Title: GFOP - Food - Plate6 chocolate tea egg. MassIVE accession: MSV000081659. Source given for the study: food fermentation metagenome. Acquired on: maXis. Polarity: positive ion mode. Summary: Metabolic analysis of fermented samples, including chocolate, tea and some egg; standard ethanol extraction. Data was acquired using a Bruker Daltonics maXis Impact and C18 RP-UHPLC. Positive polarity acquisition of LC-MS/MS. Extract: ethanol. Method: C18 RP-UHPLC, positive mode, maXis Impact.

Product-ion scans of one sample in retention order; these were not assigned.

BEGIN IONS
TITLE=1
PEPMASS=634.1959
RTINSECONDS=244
123.0448 78
124.0471 8
139.0389 16
147.0441 5
149.0607 45
150.0628 7
151.0371 3
153.0189 25
153.0547 3
163.0412 6
165.0553 100
166.0573 11
177.0551 45
178.0597 3
191.0716 7
195.0862 3
203.0715 22
204.0773 4
207.1034 9
273.0861 3
275.1282 3
287.0573 6
293.1413 10
299.0942 25
300.0977 5
301.0748 6
317.1038 54
318.1070 11
319.0824 5
341.1046 30
342.1051 7
343.1136 3
359.1144 13
469.1148 17
470.1185 6
511.1336 5
END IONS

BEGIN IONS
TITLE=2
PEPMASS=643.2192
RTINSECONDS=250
123.0444 90
124.0476 7
129.1027 8
130.0500 3
131.0500 2
149.0603 69
150.0640 7
153.0190 10
158.0820 33
159.0858 3
163.0391 2
165.0555 100
166.0587 10
175.1086 95
176.1119 8
177.0556 45
178.0591 5
299.0935 21
300.0970 4
317.1044 63
318.1083 11
469.1171 24
470.1209 6
END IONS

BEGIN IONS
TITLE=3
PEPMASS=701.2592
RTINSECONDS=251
123.0444 7
129.1007 5
137.0598 3
139.0403 64
151.0392 28
153.0180 16
158.0824 11
163.0398 22
166.0586 4
175.1089 39
176.1083 4
177.0556 4
202.1242 10
207.1025 100
208.1079 22
209.1095 5
219.1031 22
219.1502 17
271.0648 4
273.0806 4
301.0723 30
319.0852 32
320.0909 4
321.0624 7
333.1012 7
357.1396 10
359.1213 4
375.1472 4
471.0956 9
472.0921 4
483.1012 5
527.1573 8
END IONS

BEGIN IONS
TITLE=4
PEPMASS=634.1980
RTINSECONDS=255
123.0447 78
124.0490 7
139.0372 4
147.0435 3
149.0594 43
150.0631 4
153.0186 15
163.0402 3
165.0555 100
166.0583 8
177.0560 38
178.0590 6
203.0713 9
207.0652 2
287.0567 3
299.0946 20
300.0953 6
317.1048 50
318.1057 8
341.1049 9
359.1158 2
469.1170 16
470.1180 4
END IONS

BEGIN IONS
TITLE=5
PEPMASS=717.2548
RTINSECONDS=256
107.0487 10
123.0444 28
139.0378 34
147.0449 17
151.0399 6
153.0175 25
158.0835 7
165.0566 16
167.0371 10
175.1091 27
189.0553 6
191.0697 9
203.0722 65
204.0744 13
219.1055 20
220.1043 8
231.0656 16
243.0653 6
245.0842 7
255.0678 12
256.0723 5
273.0775 29
275.0589 7
287.0567 10
299.0594 11
325.1091 5
341.1044 100
342.1077 23
359.1160 22
360.1209 9
369.1393 5
395.1174 7
409.0942 8
511.1239 26
512.1308 16
540.1611 5
END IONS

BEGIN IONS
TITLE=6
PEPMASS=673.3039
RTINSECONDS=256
121.1015 9
123.0452 5
129.1037 4
130.0501 5
139.0392 83
140.0436 8
147.0445 6
149.0966 3
151.0386 7
153.0206 7
158.0817 22
163.0400 12
165.0543 100
166.0576 14
175.1095 56
176.1100 11
177.0556 28
179.0712 3
193.0877 27
203.0717 9
205.0876 5
221.1178 17
297.0754 3
301.0717 14
302.0754 5
313.1461 3
315.0892 42
316.0927 8
319.0805 4
327.0869 5
333.0959 7
341.1000 7
343.1182 6
471.0928 5
481.1889 22
482.1902 4
END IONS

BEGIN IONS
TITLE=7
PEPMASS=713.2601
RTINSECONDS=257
107.0495 2
123.0434 3
139.0395 26
151.0393 14
153.0193 17
158.0819 11
163.0385 5
165.0552 11
175.1082 35
177.0538 3
191.0701 9
193.0886 5
201.1228 2
203.0707 39
204.0732 4
215.0732 2
219.1030 100
220.1064 13
231.1080 2
273.0749 2
287.0597 2
323.0946 5
341.1048 94
342.1096 10
359.1138 19
360.1187 4
369.1363 5
387.1481 3
511.1268 25
512.1288 4
539.1525 2
END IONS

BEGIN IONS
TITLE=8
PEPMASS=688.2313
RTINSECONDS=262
123.0438 26
139.0392 100
140.0438 6
149.0632 6
151.0393 22
153.0189 16
163.0394 32
164.0415 8
165.0546 18
175.1082 13
191.0673 6
193.0903 7
202.1252 7
203.0716 33
204.0743 6
207.1024 8
219.1028 12
219.1505 11
221.1183 82
222.1260 10
231.1040 6
233.1179 16
241.0862 6
275.1274 8
285.0783 11
293.1393 7
301.0726 14
319.0822 20
320.0873 6
325.1091 17
326.1140 5
343.1186 17
371.1510 12
409.1685 7
427.1778 7
541.1828 5
END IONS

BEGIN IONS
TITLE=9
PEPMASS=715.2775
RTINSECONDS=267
123.0419 4
139.0389 77
140.0411 6
149.0611 3
151.0395 13
153.0195 8
158.0815 14
163.0393 30
164.0421 3
165.0556 11
175.1084 32
181.0520 3
193.0883 5
221.1189 100
222.1218 17
233.1193 21
234.1221 3
245.1179 3
280.0999 2
299.0943 3
301.0727 11
319.0828 14
371.1521 12
372.1555 3
389.1576 5
471.0936 4
541.1741 11
542.1739 3
END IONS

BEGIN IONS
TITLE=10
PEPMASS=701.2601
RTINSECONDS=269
123.0443 21
139.0390 39
140.0411 4
149.0614 9
151.0392 16
152.0400 2
153.0186 21
158.0827 7
163.0384 13
164.0405 2
165.0559 5
175.1082 32
191.0708 11
203.0707 100
204.0747 13
207.0616 4
207.1029 52
208.1065 8
219.1021 14
220.1048 3
301.0725 17
319.0844 13
320.0864 3
325.1091 36
326.1126 6
341.1032 11
343.1177 26
344.1210 8
357.1347 6
359.1140 3
471.0955 5
495.1308 24
496.1393 3
511.1234 2
527.1559 5
528.1675 2
END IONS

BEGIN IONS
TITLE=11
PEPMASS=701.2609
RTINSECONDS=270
123.0451 6
129.1027 6
139.0390 84
140.0411 10
151.0397 21
153.0195 20
154.0208 4
158.0800 15
163.0402 32
165.0573 10
175.1076 39
176.1124 7
191.0704 7
193.0854 5
203.0711 30
207.1015 100
208.1056 13
217.0896 5
219.1026 47
220.1074 6
301.0365 4
301.0749 18
302.0819 7
319.0833 21
321.0859 4
325.0790 4
325.1093 9
341.1100 7
343.1185 6
357.1378 22
375.1471 5
379.1788 5
471.0987 8
495.1353 8
527.1597 12
END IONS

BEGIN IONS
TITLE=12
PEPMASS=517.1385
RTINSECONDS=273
123.0444 3
137.0241 3
139.0391 100
140.0417 10
147.0464 4
149.0603 5
153.0191 78
153.0567 4
154.0235 7
163.0394 9
165.0550 20
166.0580 3
169.0488 4
175.0408 2
177.0559 53
178.0595 9
179.0681 3
181.0524 3
189.0542 20
190.0610 3
193.0493 8
205.0500 25
247.0587 3
297.0779 5
315.0885 52
316.0939 13
317.0931 2
333.0993 11
END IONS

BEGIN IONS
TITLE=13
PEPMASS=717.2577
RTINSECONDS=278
123.0434 3
139.0384 35
140.0440 3
151.0407 4
153.0184 16
158.0825 5
163.0380 5
165.0552 13
175.1089 19
176.1085 3
181.0541 4
191.0694 8
203.0721 46
204.0750 6
215.0716 2
219.1040 5
221.1197 7
233.1197 5
301.0746 8
319.0842 18
320.0894 3
321.0647 3
323.0890 2
341.1045 100
342.1075 19
359.1133 24
360.1187 7
371.1517 8
372.1576 2
389.1622 13
471.1023 3
511.1272 32
512.1288 8
513.1346 2
541.1763 16
542.1772 6
END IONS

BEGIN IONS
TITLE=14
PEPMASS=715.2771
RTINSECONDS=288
129.1031 3
139.0390 76
140.0428 8
151.0387 15
153.0192 6
158.0825 9
163.0402 23
164.0422 4
165.0555 6
175.1087 31
176.1105 4
221.1183 100
222.1224 13
233.1182 20
234.1223 4
261.1515 3
301.0726 12
319.0859 9
320.0859 2
371.1520 12
372.1573 3
389.1631 3
471.1015 2
541.1740 7
542.1763 3
END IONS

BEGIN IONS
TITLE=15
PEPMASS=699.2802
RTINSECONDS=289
123.0439 100
124.0483 4
129.1048 5
139.0405 5
149.0604 4
151.0401 17
153.0197 13
158.0844 12
163.0400 33
164.0413 3
165.0560 4
175.1094 35
205.0806 3
205.1241 21
221.1183 75
222.1224 11
233.1182 34
234.1222 4
241.0880 3
285.0774 12
303.0883 22
304.0927 4
325.0617 3
355.1548 10
356.1695 3
373.1696 4
379.1773 9
525.1818 8
644.0171 3
END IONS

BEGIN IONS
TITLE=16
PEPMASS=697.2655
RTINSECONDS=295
123.0443 13
139.0374 3
147.0485 2
149.0620 3
151.0398 14
153.0171 7
158.0810 4
163.0416 4
165.0574 3
175.1086 22
191.0707 2
203.0720 22
204.0764 3
219.1020 100
220.1036 16
231.1012 4
255.0698 2
325.1074 10
343.1186 8
353.1409 6
495.1365 5
END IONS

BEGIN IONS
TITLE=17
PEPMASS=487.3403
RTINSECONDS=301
129.1016 14
130.0506 8
131.0492 7
135.0426 8
145.0296 9
147.0438 9
153.0206 4
158.0824 36
163.0400 100
164.0430 12
165.0521 5
175.1088 35
176.1136 5
277.2087 4
END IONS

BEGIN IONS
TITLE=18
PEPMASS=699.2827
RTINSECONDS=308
123.0442 100
124.0471 6
129.1006 2
130.0493 3
149.0626 5
151.0391 19
152.0412 2
153.0174 10
158.0824 13
163.0391 46
164.0402 3
165.0514 3
175.1095 43
176.1100 5
205.1240 27
206.1252 4
219.1053 2
221.0610 2
221.1186 84
222.1214 11
231.1016 5
233.1189 38
234.1196 6
285.0786 8
303.0869 11
304.0953 4
355.1586 15
356.1569 2
373.1621 7
455.0975 5
525.1822 13
526.1859 6
END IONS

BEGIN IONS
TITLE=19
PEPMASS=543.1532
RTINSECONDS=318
123.0439 2
139.0396 61
140.0416 7
153.0187 46
154.0249 6
163.0394 10
165.0538 15
169.0509 2
175.0751 4
177.0566 4
179.0699 3
181.0502 2
191.0718 33
192.0750 3
203.0711 100
204.0753 9
205.0506 4
205.0769 3
215.0697 8
241.0873 3
255.0659 3
273.0793 6
323.0917 3
341.1039 39
342.1075 15
345.1974 8
359.1140 19
360.1179 4
END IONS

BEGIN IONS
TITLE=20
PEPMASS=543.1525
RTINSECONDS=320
139.0393 64
140.0422 6
147.0799 2
153.0183 59
154.0224 4
163.0392 9
165.0556 10
169.0494 3
175.0757 2
177.0578 3
179.0710 4
181.0510 4
191.0706 26
192.0756 3
203.0712 100
204.0752 16
205.0502 6
205.0808 2
206.0556 2
215.0707 8
255.0677 3
323.0929 6
341.1039 46
342.1081 12
343.1108 3
359.1126 23
360.1156 5
END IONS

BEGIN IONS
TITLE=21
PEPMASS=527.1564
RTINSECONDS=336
123.0436 52
139.0424 10
149.0631 6
153.0167 40
154.0202 9
191.0712 25
192.0733 5
203.0699 100
204.0750 13
319.0911 6
325.1131 15
343.1187 18
END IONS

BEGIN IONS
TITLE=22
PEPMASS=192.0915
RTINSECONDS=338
83.0615 3
107.0487 5
109.0384 6
110.0714 28
123.0407 13
135.0458 4
138.0666 100
END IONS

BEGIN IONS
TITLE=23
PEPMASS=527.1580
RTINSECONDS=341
123.0430 54
153.0190 31
165.0544 6
191.0721 14
203.0712 100
204.0751 18
307.1024 5
325.1140 8
343.1230 26
END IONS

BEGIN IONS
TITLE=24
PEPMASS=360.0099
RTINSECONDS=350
149.0170 3
217.0472 4
227.0331 6
241.0478 4
257.0438 8
269.0099 5
270.0182 5
271.0255 5
273.0437 7
283.0204 7
285.0419 22
286.0135 16
286.0474 4
287.0523 7
288.0645 9
298.0548 6
299.0585 11
300.0295 6
300.0641 8
301.0341 14
313.0362 36
314.0362 8
315.0488 17
316.0514 4
326.0451 5
327.0543 4
328.0597 62
329.0329 59
330.0315 12
343.0454 24
344.0544 100
345.0571 26
END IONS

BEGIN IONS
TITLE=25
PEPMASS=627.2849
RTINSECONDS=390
444.3555 7
567.2624 13
568.2710 5
623.0415 5
624.0361 79
627.2875 100
END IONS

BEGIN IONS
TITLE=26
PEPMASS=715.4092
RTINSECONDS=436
97.1022 4
125.0959 9
184.0733 8
199.1364 6
231.1311 3
239.2377 5
313.2738 16
419.1675 4
421.2391 20
422.2363 5
455.3766 100
456.3790 30
457.3832 6
END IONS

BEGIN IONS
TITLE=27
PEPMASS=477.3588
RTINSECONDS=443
125.0939 3
144.1002 9
177.1633 4
236.1499 87
237.1523 17
238.1546 7
263.1659 4
265.1826 3
313.2735 5
456.3708 16
457.3708 9
459.3491 10
474.3819 100
475.2619 3
475.3269 5
475.3848 53
END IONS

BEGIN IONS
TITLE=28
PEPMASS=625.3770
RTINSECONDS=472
393.9706 2
475.9965 3
477.9930 4
540.0084 11
541.0098 2
558.0203 4
622.0326 100
623.0354 24
END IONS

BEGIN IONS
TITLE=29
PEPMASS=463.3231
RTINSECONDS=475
463.2368 4
463.3215 100
END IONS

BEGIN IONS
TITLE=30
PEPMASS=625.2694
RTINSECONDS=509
393.9720 2
466.2367 4
475.9956 3
477.9912 4
493.2612 2
521.2565 4
538.2601 13
539.2640 5
540.0082 11
558.0190 4
565.2471 10
566.2533 7
581.2814 3
607.2582 2
622.0320 100
623.0353 23
625.2695 29
END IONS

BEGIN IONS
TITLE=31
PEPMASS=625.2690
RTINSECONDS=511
393.9731 3
413.9792 2
451.2154 3
455.9912 3
466.2391 4
475.9965 3
477.9899 4
493.2617 2
521.2587 3
538.2600 11
539.2635 4
540.0078 12
558.0195 4
565.2469 9
566.2520 6
581.2792 2
607.2610 2
622.0319 100
623.0357 23
625.2685 21
END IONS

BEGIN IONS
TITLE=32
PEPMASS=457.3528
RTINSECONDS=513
139.0389 16
175.1490 6
193.1599 7
421.3511 13
439.3664 5
455.3580 24
457.3537 100
END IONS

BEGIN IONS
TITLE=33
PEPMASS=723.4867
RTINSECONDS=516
95.0867 5
109.1016 4
123.1161 4
149.1344 4
151.1126 5
155.0105 14
155.1068 8
163.1146 3
173.1178 5
195.1370 4
227.1289 4
229.1427 8
239.2363 12
249.2251 4
259.2043 5
269.1758 6
277.2168 26
278.2173 5
283.0205 7
295.2277 4
309.1107 4
313.2742 18
314.2722 4
351.2536 11
393.2442 9
467.3755 100
468.3784 34
469.3822 7
507.4066 99
508.4091 32
509.4137 6
589.4844 66
590.4890 27
591.4936 5
607.4984 25
608.4997 13
END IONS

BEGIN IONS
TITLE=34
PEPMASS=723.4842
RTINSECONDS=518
109.1012 6
121.0987 3
123.1161 4
137.1357 3
149.1320 3
155.0111 12
155.1066 10
165.1274 3
173.1181 6
184.0734 7
229.1422 9
239.2391 12
259.2046 5
269.1753 3
277.2173 17
278.2167 3
283.0208 15
309.1125 4
313.2770 15
314.2804 6
351.2536 11
393.2440 5
467.3754 100
468.3782 31
469.3708 3
507.4058 65
508.4095 29
587.4726 3
589.4860 45
590.4934 19
591.4904 5
605.4777 3
607.4987 19
608.5001 12
609.4500 4
721.4021 4
END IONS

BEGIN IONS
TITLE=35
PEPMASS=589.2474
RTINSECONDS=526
447.2190 4
459.2218 3
460.2286 9
461.2365 8
462.2432 2
473.2332 3
487.2505 4
492.2575 3
505.2268 10
531.2421 8
532.2477 6
533.2579 100
534.2616 20
561.2524 4
564.2395 7
565.2817 7
575.2676 3
589.2471 11
END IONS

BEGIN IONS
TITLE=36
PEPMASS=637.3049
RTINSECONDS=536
184.0768 2
189.1101 3
518.2387 4
537.4170 11
538.4229 3
547.2776 2
559.2731 8
560.2794 3
577.2864 7
578.2841 3
619.2940 14
620.3016 5
621.3027 2
634.5040 2
637.3048 100
END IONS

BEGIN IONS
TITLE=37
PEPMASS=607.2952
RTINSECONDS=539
52.9214 1
135.1162 1
184.0733 1
447.2201 1
448.2386 1
460.2287 1
461.2385 1
462.2419 1
505.2274 1
507.4030 1
511.4067 1
519.2398 1
520.2491 1
533.2579 10
534.2615 4
535.2701 9
536.2733 4
537.2844 1
550.2410 1
578.2590 1
579.2982 1
591.2770 1
605.4188 1
607.2943 100
END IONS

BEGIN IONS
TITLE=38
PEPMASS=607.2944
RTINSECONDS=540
189.1137 1
333.2044 1
447.2194 2
507.4068 1
511.4064 1
533.2594 13
534.2588 6
535.2717 12
536.2766 4
605.4426 4
607.2950 100
END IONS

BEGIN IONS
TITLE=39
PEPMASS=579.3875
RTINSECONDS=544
95.0852 4
104.1064 7
184.0740 30
545.3495 4
579.3896 100
END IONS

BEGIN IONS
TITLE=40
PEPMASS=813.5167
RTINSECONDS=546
146.9830 1
184.0734 48
185.0768 2
335.2540 1
519.2966 6
520.2967 2
535.2865 5
536.2952 2
669.6219 1
670.6199 1
811.5891 1
813.5159 100
END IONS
